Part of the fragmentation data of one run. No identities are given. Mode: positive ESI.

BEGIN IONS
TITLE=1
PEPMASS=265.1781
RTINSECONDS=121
94.9955 179
109.1359 172
111.0936 107
135.1285 59
147.0310 67
151.0990 85
177.1331 77
179.1446 49
181.0160 82
189.2225 52
195.0961 45
205.0753 175
206.0769 999
219.1254 77
222.9583 100
237.1422 95
247.1288 937
END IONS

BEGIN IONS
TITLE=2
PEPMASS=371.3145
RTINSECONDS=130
129.0243 287
143.1133 144
147.0430 156
241.1702 344
259.2216 999
283.1463 41
287.3235 63
315.1679 77
317.2778 42
329.1571 45
329.8736 40
346.0708 122
353.0917 252
354.2917 114
355.2232 660
356.1699 105
END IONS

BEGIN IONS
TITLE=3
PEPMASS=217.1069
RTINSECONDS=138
111.0401 69
128.8979 288
155.1835 491
173.1665 595
176.0374 68
199.0458 999
END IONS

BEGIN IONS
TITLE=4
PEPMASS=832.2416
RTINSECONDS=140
266.9649 99
281.0393 169
284.9784 59
327.0858 122
355.3073 999
381.4362 77
401.1815 50
429.1915 115
503.3564 314
547.3532 124
632.8682 80
716.3138 128
745.7998 455
788.4783 97
807.5875 186
814.6671 86
END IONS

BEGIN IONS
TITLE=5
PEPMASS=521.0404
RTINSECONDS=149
107.0649 84
280.2184 250
297.9802 101
348.2160 166
400.8879 116
436.0032 111
436.9962 190
457.9716 85
460.8456 52
461.5220 143
476.9734 105
498.8926 456
502.9532 999
504.2262 314
505.0502 425
END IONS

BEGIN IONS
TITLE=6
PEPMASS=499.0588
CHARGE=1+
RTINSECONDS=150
159.0318 150
214.2357 235
239.0624 255
299.1132 73
305.2168 444
307.3582 312
322.9881 227
328.3204 338
366.2221 231
369.3037 143
413.9967 163
418.8819 289
427.1020 205
428.8117 202
442.3951 422
469.2729 165
481.1141 999
482.2370 565
END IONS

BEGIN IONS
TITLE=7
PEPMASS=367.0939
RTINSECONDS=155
154.9308 46
163.1713 114
171.0522 86
252.0290 94
264.0882 107
268.7617 64
287.3505 72
303.2681 52
307.0162 116
309.0806 999
323.1801 57
325.8397 47
331.4068 82
337.7255 50
339.1887 52
340.1411 199
349.1754 257
350.2305 140
END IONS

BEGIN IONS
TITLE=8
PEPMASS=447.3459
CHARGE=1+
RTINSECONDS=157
85.0895 105
99.1077 120
141.1491 378
164.1480 49
218.1532 46
289.2210 685
306.9442 93
343.0625 71
366.3841 55
387.2393 61
389.2734 137
413.2615 45
426.1893 56
429.0718 125
430.2354 137
431.1799 999
432.2553 57
END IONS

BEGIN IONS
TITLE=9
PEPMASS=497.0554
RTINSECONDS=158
164.8707 79
225.0144 261
237.0251 48
262.9668 62
297.2690 319
342.3715 62
353.0305 60
356.9647 77
359.2584 50
367.9901 189
387.1360 64
393.4492 44
399.0506 999
437.3795 161
453.4412 71
461.1015 46
478.7418 342
479.7985 458
END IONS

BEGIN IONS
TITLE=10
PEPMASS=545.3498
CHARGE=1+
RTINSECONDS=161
303.3280 268
323.2698 215
337.2179 245
357.2234 314
411.0672 684
454.1234 179
484.2633 192
487.4736 390
500.6786 828
501.4066 330
509.2826 162
510.3744 497
511.8870 293
527.3130 999
528.0735 738
529.2989 362
534.4234 337
536.5589 741
END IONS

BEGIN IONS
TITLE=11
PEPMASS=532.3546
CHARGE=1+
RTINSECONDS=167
375.3459 64
431.3585 728
432.2591 101
486.8197 166
487.4439 999
488.1195 271
END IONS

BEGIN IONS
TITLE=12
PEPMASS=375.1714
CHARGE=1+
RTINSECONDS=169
263.0467 459
319.1092 999
375.1721 559
END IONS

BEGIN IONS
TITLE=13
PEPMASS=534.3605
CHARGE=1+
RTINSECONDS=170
375.1743 138
376.1750 675
377.1777 822
431.2357 47
432.2370 429
433.2404 999
488.3027 56
489.3028 453
534.3562 87
END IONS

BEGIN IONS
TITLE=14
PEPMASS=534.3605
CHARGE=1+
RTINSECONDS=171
431.2914 42
432.2462 169
433.2628 221
487.4842 76
488.3475 548
489.3106 999
END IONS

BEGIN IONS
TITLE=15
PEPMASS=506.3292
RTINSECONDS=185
133.0865 41
320.1125 51
321.1151 77
375.1723 110
376.1750 724
377.1780 999
432.2386 168
433.2406 601
489.3021 129
END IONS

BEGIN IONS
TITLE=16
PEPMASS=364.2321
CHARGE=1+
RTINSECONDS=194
97.0928 122
100.9868 142
114.9669 122
122.9991 160
155.0795 107
157.0180 118
168.9518 64
184.9753 74
251.1303 175
267.2069 82
283.1720 65
290.2737 122
301.2139 999
307.1659 214
308.1186 670
319.2913 131
346.2295 674
347.2353 133
END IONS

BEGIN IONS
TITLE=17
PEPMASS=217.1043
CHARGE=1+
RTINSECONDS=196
83.0516 92
98.0335 145
112.9552 58
115.0679 127
118.8678 159
125.0991 138
128.9694 84
135.0630 90
138.0876 122
155.1383 346
156.9882 88
161.1492 168
171.1258 166
172.1113 568
173.0258 480
189.1390 179
199.0631 999
200.2373 89
END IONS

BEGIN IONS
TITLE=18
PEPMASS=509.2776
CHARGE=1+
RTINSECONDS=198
344.9611 203
427.0256 203
449.2524 48
453.2539 999
454.2351 98
491.4196 57
END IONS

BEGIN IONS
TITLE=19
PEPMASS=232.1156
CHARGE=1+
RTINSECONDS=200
60.0720 64
85.0808 329
173.0305 999
205.1605 156
END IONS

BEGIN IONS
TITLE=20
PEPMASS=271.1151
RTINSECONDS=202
103.9172 25
123.0413 136
125.0211 48
128.9534 433
137.0570 92
139.0721 60
140.1433 74
151.1322 21
160.0331 36
163.8038 25
197.0784 479
197.1134 30
225.2731 26
237.1686 25
265.7961 23
271.1145 999
END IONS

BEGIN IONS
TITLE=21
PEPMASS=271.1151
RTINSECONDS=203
113.0766 136
123.0509 306
124.9360 86
137.0436 309
139.1461 64
140.1536 113
170.2074 69
170.8971 93
181.1311 56
183.1577 95
197.1076 999
225.0477 80
243.2300 63
253.1267 221
254.1126 164
END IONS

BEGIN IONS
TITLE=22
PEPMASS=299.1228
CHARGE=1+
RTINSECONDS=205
140.1039 288
152.9988 202
160.0527 450
170.9169 272
199.0471 444
202.1020 379
225.2564 197
236.2385 90
237.8260 184
246.0673 341
253.1768 165
254.3180 233
255.0421 152
268.2727 110
271.3159 195
281.1300 423
282.2735 999
285.3045 91
END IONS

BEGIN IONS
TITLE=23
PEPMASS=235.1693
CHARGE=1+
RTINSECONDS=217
157.1451 59
161.1438 97
165.1944 70
179.2129 332
182.1662 78
207.2640 126
217.2081 999
217.8388 62
END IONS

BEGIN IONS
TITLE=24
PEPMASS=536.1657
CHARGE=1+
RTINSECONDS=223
92.8860 56
95.9871 51
147.0660 135
149.0446 395
221.0830 95
223.0650 93
276.2442 68
281.0508 999
299.0618 732
303.6883 64
341.0169 155
344.9755 149
359.0298 87
415.0354 414
424.0399 61
END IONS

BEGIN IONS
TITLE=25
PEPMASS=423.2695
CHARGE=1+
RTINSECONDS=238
178.9638 130
197.0769 183
209.9861 102
213.1413 136
215.1194 127
293.2217 128
329.3456 139
335.3358 175
342.2741 184
347.2924 996
365.2858 754
378.4128 197
379.1845 187
387.0862 147
405.0936 763
406.0638 350
406.9044 182
414.7700 999
END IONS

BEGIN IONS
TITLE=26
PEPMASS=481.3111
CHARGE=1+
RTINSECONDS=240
125.1247 140
137.1364 164
157.0525 859
215.2174 226
295.1954 136
335.0955 129
350.1624 404
353.2854 349
361.2744 191
369.2073 429
387.2544 999
397.3480 133
405.3509 614
423.2898 415
463.2793 563
465.1453 175
472.9488 730
473.5586 125
END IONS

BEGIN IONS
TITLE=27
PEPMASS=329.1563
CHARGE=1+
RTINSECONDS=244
123.0464 111
136.9781 257
138.1220 49
139.0761 65
181.0749 175
183.0349 251
195.0909 171
197.0878 498
237.2106 44
239.0888 59
251.0875 78
253.0865 158
255.1328 999
269.2768 125
311.3106 188
312.3105 185
END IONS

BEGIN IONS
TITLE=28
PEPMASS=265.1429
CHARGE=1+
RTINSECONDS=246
109.1014 72
111.1165 47
122.0710 51
123.0805 57
137.0961 63
149.0597 762
149.1325 52
179.1045 41
205.1228 48
206.1403 87
207.1256 94
219.1379 490
223.1331 50
237.1161 49
247.1327 734
247.1681 77
247.2413 64
265.1409 999
END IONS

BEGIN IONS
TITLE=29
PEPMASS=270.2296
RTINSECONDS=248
180.1591 384
252.2874 152
253.2366 999
255.1222 140
END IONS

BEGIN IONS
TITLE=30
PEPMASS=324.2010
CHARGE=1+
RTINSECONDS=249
172.2225 63
193.0609 62
207.2378 64
209.1961 110
210.0648 56
237.1962 53
239.1893 76
249.0698 47
251.2975 155
253.2695 78
263.2574 49
267.2336 137
271.3182 136
280.2253 65
289.1811 268
306.2772 999
307.2669 444
309.2272 114
END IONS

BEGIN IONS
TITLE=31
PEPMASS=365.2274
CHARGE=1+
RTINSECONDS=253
156.1384 47
174.1488 999
END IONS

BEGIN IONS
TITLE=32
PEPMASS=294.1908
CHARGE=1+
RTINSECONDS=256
101.0771 107
121.0833 56
123.0741 136
131.1017 62
170.1561 219
175.1237 50
181.1711 71
182.2025 48
184.1564 92
210.2195 104
220.1810 118
231.1442 235
236.1725 154
241.2296 79
249.2455 70
259.2695 165
276.2347 934
277.1983 999
END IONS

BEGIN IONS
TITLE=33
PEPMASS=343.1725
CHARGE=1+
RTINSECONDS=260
123.0309 153
137.0431 121
181.1702 233
183.0801 66
195.1384 263
197.0478 263
211.0607 212
237.1770 49
240.2622 44
255.0869 999
269.1069 300
283.2329 114
307.3033 55
325.2542 238
END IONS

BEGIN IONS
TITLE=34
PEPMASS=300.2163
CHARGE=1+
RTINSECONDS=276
140.0817 108
181.1190 87
202.1869 135
209.1985 75
210.2687 61
213.1045 135
224.9467 75
227.0044 59
237.2020 180
254.2010 72
255.2639 185
264.2348 172
265.1721 209
268.2107 175
272.0697 65
282.2586 583
283.2351 999
285.3554 251
END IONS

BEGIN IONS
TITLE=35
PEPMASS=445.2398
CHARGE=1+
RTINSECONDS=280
122.9560 42
136.9174 130
138.9987 50
181.0448 187
195.0191 678
239.0700 101
253.0753 475
255.1435 80
311.2205 265
313.1575 354
325.2538 88
371.2332 999
385.2805 279
387.2559 62
427.2948 66
429.1429 321
END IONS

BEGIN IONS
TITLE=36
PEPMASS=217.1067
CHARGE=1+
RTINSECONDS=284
111.0582 69
129.0239 144
133.1626 45
142.1179 89
155.0520 465
155.8490 63
161.1538 217
173.0863 870
173.9671 74
175.1815 238
189.2299 142
199.1620 999
200.1617 524
END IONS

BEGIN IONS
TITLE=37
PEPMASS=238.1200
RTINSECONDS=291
156.0978 999
180.0419 286
203.1738 56
220.0882 190
221.0745 246
END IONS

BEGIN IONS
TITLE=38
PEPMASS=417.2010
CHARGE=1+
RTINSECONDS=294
123.0412 135
195.0624 259
197.1146 148
211.2357 284
222.1848 159
225.0733 129
240.1540 124
255.1087 224
269.1612 134
271.0888 250
285.1272 345
303.1972 118
329.3003 999
332.2524 250
357.2594 274
371.2585 121
399.2654 648
400.1490 378
END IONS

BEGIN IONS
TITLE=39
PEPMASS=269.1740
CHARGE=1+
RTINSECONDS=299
95.0852 96
105.0331 156
109.1009 241
123.1166 232
140.1066 89
140.1432 96
151.1477 89
153.0910 112
163.1479 176
165.1635 342
167.0697 77
181.1586 77
195.0995 90
205.1579 108
209.1535 400
233.1530 148
251.1631 148
269.1709 999
END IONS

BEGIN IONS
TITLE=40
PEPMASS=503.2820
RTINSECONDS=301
139.0730 34
140.0809 37
181.0834 104
195.0989 258
197.1138 54
239.1249 117
253.1406 321
255.1195 30
255.1561 40
297.1666 107
311.1825 349
355.2086 53
369.2241 165
371.2053 147
383.2380 32
429.2453 295
443.2964 122
503.2794 999
END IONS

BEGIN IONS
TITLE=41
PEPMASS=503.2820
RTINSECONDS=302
136.9989 108
181.0072 198
194.9947 723
196.9861 118
235.0813 77
239.1379 187
253.0786 754
297.1670 172
311.1225 765
313.2740 163
365.2777 121
369.2094 445
371.3016 483
383.2749 134
411.2811 82
429.2629 999
443.2704 591
485.3077 72
END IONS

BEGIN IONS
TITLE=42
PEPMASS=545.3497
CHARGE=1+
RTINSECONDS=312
295.1762 502
298.6732 236
339.2746 263
353.3820 854
369.2037 266
371.3445 330
411.3679 268
413.2885 242
425.2887 776
450.9178 435
457.2173 245
471.3071 844
485.4313 435
487.4621 382
527.7062 999
528.5909 431
534.7823 287
536.3291 605
END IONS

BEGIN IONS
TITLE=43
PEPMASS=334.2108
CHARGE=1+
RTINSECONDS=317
95.0415 93
97.0924 92
113.0209 164
163.2058 66
169.1130 109
171.0947 105
187.1304 129
197.0713 107
219.2551 85
231.1831 102
250.0232 64
260.2703 182
266.2115 123
274.3195 73
289.3020 105
299.2273 208
316.2943 999
317.2903 282
END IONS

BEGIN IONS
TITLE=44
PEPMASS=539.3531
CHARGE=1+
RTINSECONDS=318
123.0067 213
137.0573 95
157.0482 109
177.0669 56
181.0610 196
215.1660 464
239.1824 77
409.3869 57
427.3804 91
429.3835 88
445.3058 557
463.2863 999
479.4700 90
480.7132 107
481.3549 457
506.1721 78
521.4226 110
522.1592 155
END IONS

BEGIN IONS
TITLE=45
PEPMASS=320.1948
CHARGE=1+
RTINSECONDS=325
97.1232 127
99.1286 241
115.0677 243
125.0426 218
139.0830 137
143.0668 105
157.0728 132
163.0483 215
185.0808 122
195.0547 261
227.1524 110
236.9693 180
245.0645 124
264.0605 122
275.2055 105
285.2843 315
302.1437 720
303.1818 999
END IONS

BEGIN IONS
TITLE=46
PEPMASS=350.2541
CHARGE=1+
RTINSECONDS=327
155.0640 47
185.1183 88
194.0574 79
220.1516 153
224.1694 103
226.0814 91
250.1596 366
260.1728 173
276.2523 235
289.9739 203
291.1843 97
292.2209 630
293.1965 184
305.3257 124
314.3313 83
318.2505 79
332.2431 999
333.0927 603
END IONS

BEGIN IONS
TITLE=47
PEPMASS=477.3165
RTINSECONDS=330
184.9801 178
251.1233 276
269.2747 299
271.2760 223
308.9643 182
365.1625 244
378.3014 486
383.2616 578
401.3470 361
403.2961 273
414.2103 169
419.4202 545
421.2014 190
432.1944 194
459.3798 999
460.2549 300
461.3719 171
468.9971 815
END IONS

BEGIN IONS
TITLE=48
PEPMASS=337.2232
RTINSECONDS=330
292.2016 999
END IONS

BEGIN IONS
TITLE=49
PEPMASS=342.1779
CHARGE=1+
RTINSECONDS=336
91.0691 278
129.8647 209
161.0729 182
195.9710 167
197.1367 227
207.1786 198
220.2543 163
224.1920 206
254.1682 260
264.2178 237
279.2007 233
290.2236 640
296.2912 158
297.2898 346
306.2286 349
307.2779 386
324.3571 955
325.2956 999
END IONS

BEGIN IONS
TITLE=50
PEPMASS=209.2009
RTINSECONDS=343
121.0716 63
122.9658 364
135.1649 43
149.0017 349
151.0577 108
153.0884 47
165.0088 49
173.1316 68
181.2340 60
191.0886 999
192.0081 44
END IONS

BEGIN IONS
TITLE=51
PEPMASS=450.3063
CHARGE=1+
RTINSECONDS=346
113.0326 140
179.2251 201
181.1609 144
249.0744 125
290.1548 144
292.2588 149
365.0710 155
369.3273 315
374.1789 313
387.3010 616
391.7904 337
392.4140 999
394.0770 273
397.3454 201
405.3478 418
432.4403 798
433.3396 545
441.2173 125
END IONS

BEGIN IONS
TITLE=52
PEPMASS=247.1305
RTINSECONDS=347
112.9989 82
123.0541 99
123.9883 162
124.9201 122
135.1109 141
149.0278 472
150.9844 139
157.1633 83
173.1874 139
187.1918 148
189.0503 170
191.1395 112
201.1631 356
203.1141 84
205.1432 115
219.0558 644
229.0398 999
230.0780 147
END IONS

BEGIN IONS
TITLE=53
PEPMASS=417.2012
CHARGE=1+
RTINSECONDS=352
136.9524 168
223.1498 181
312.2500 159
315.2365 302
319.2918 166
329.3245 212
332.2491 903
354.2841 233
357.0159 161
359.2940 328
372.2973 693
373.1862 218
379.3419 186
381.1707 425
399.3450 999
400.3532 453
402.4046 143
409.1778 269
END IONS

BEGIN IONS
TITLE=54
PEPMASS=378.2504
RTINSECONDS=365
292.2019 476
304.2023 52
332.2337 48
360.2277 999
END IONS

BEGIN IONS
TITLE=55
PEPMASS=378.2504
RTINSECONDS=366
292.1572 999
304.2130 58
333.2756 51
360.2592 775
361.1909 303
END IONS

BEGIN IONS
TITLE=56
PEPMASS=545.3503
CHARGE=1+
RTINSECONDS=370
123.0290 221
181.1041 225
237.1132 323
253.2385 267
295.2199 558
311.3745 280
353.3681 833
355.3269 509
411.3740 364
413.2202 281
429.3683 552
469.4193 222
471.3927 999
485.3828 395
500.4884 236
501.3638 277
527.3328 862
528.5010 603
END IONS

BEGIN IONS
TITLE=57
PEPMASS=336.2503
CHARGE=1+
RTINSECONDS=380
169.0415 83
252.0525 447
308.2572 218
318.2806 999
319.2147 168
END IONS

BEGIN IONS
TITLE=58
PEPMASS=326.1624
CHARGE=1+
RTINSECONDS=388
170.1359 50
182.0740 43
197.8935 42
219.0909 215
225.2155 60
236.1730 49
242.9123 90
251.0560 131
266.1282 42
267.2739 53
280.2672 102
281.2662 122
290.3159 94
291.3012 72
294.1194 48
298.2522 97
308.1985 999
309.2323 545
END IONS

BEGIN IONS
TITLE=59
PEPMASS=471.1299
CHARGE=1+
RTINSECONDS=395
195.0545 228
237.1786 152
253.2258 192
279.1728 128
295.2188 158
338.2385 164
351.3587 153
353.4071 316
355.3163 160
377.4170 129
387.0687 182
397.3375 167
411.3098 646
413.3084 340
426.3895 124
439.1963 121
453.2441 999
454.3086 573
END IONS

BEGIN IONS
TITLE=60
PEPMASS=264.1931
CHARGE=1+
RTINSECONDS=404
149.0596 53
150.0631 73
176.1153 8
190.0959 18
190.1310 10
201.1272 12
202.1311 20
217.1214 8
218.1260 18
218.1625 8
222.9769 14
228.1461 8
232.1332 17
236.1367 10
246.1578 22
246.1851 17
247.1689 17
264.1931 999
END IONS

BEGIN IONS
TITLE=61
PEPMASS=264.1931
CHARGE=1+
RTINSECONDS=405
113.0464 44
123.1355 47
135.1209 44
141.1083 46
149.0284 161
150.0758 169
156.1637 42
166.0523 90
180.2002 51
204.2580 40
218.1741 95
229.0865 100
232.1461 208
233.2207 53
234.1836 46
236.1247 108
246.2461 461
247.1958 999
END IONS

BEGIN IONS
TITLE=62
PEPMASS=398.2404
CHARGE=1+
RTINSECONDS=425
180.2040 52
249.2614 45
265.1663 42
267.0117 41
280.2788 50
296.0777 70
314.0013 45
326.2761 72
335.3605 41
338.4053 97
340.4040 148
367.4330 40
371.3098 58
380.2840 999
381.3772 334
END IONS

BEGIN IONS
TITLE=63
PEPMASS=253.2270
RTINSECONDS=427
123.1047 57
189.2267 40
193.1456 106
195.1709 90
197.2199 93
207.2049 57
211.1221 53
217.2555 254
219.2019 56
235.1566 999
236.1826 144
END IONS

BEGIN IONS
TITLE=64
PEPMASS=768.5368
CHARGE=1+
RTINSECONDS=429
183.9217 89
393.3949 559
439.4553 126
463.4130 137
465.3132 999
485.2425 378
487.3607 96
490.1356 178
504.5485 137
510.2780 121
615.4936 141
648.8400 88
670.7191 582
692.2957 86
725.0772 227
732.1838 96
750.2085 125
751.2886 176
END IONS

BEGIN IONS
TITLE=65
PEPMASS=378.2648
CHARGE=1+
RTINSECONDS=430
209.1519 90
210.1120 114
292.2771 83
293.1978 532
294.1966 999
295.1886 633
302.2494 171
303.2426 410
304.2098 387
359.3326 770
360.3033 776
END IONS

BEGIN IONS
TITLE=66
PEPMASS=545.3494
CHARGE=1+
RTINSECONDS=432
125.0059 120
169.1072 189
170.1642 303
195.0377 126
237.1622 219
295.2508 115
336.3011 122
357.2297 125
359.2630 105
369.3033 178
376.3155 366
429.3355 135
437.3517 140
471.3785 397
485.4018 999
487.6678 198
514.2638 168
527.4878 385
END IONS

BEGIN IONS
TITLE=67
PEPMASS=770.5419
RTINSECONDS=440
355.1663 285
377.4311 282
389.2098 284
391.3692 527
394.2307 665
465.3666 999
466.4366 633
468.3759 338
486.5529 479
511.0850 373
615.4402 275
631.7616 302
669.6144 278
708.0732 344
711.2822 390
723.9279 281
752.5680 567
753.5044 677
END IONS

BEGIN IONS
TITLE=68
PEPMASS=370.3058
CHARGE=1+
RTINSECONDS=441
103.9011 47
116.9676 126
181.9838 48
194.1155 102
195.0359 338
316.2252 121
325.0022 52
332.2218 51
334.2350 999
END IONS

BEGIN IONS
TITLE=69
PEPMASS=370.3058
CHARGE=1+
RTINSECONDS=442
239.1940 63
286.2043 76
307.2998 60
334.2837 999
352.3356 261
353.2735 116
END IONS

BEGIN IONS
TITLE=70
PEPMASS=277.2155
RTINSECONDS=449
95.0489 17
109.1006 16
121.1010 21
135.1165 23
137.0962 15
147.1170 16
149.0596 51
149.1324 27
151.1116 55
161.1323 18
165.1273 50
179.1430 21
207.1378 16
221.1533 36
249.2211 23
259.2059 44
260.2092 29
277.2140 999
END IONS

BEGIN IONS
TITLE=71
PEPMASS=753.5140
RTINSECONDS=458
376.2592 518
377.2621 999
378.2650 572
END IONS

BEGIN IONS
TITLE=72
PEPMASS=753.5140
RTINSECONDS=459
376.2558 604
377.2600 999
378.2562 588
END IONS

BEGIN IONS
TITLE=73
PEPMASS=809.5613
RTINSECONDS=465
265.1847 251
434.1723 960
493.2369 195
502.3499 202
509.4573 275
603.4785 394
605.7572 184
624.5301 302
625.6029 179
655.5553 209
667.4386 540
669.5165 323
707.4489 195
711.6361 224
723.7122 504
724.3452 679
748.1554 192
791.4714 999
END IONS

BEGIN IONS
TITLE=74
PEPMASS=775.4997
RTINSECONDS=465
398.2406 653
399.2442 999
400.2466 579
END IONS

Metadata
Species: Homo sapiens
MS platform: LTQ Orbitrap Velos
Material: Calu-3 2B4 cells
Treatment: mock infection
Time: 18 hours
Method: lipidomics, positive mode
Dataset: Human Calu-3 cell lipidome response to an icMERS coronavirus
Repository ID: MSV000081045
